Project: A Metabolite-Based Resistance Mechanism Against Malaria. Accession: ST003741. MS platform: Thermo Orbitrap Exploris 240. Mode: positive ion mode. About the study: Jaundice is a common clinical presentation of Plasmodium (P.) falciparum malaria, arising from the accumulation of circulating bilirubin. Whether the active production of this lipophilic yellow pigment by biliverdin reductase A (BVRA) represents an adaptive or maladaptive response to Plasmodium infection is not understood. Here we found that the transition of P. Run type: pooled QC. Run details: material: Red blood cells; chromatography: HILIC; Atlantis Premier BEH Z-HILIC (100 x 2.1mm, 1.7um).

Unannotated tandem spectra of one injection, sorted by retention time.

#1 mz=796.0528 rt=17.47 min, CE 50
Main peaks [above 15% of base peak] | 84.081,86.278,107.286,110.072,120.081,204.537

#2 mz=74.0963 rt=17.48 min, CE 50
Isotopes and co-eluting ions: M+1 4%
Main peaks [above 15% of base peak] | 74.096
Other peaks [below 15%] | 46.065

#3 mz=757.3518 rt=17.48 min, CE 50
Main peaks [above 15% of base peak] | 484.286,752.614

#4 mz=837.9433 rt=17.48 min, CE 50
Main peaks [above 15% of base peak] | 103.128,109.345,127.150,186.940,228.435

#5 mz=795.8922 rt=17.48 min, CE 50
Main peaks [above 15% of base peak] | 86.097,98.078,110.072,167.849,780.474

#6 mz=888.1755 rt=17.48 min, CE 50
Main peaks [above 15% of base peak] | 103.496,112.235,129.001,224.331,228.425,552.700

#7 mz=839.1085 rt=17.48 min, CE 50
Main peaks [above 15% of base peak] | 94.006,110.071,114.057,120.081,129.102,156.027,627.032

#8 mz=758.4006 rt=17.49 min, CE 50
Main peaks [above 15% of base peak] | 84.081,86.096,110.071,349.685

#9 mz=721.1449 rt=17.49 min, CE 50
Main peaks [above 15% of base peak] | 84.081,86.096,110.072,120.081,233.261

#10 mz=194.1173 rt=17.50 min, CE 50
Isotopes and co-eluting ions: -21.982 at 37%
Main peaks [above 15% of base peak] | 45.033,62.269,89.060
Other peaks [below 15%] | 45.111,55.478,136.181

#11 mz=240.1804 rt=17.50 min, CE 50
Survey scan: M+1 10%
Main peaks [above 15% of base peak] | 55.861,65.304,68.096,94.620,104.608

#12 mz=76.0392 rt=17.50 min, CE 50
Main peaks [above 15% of base peak] | 50.369,76.039
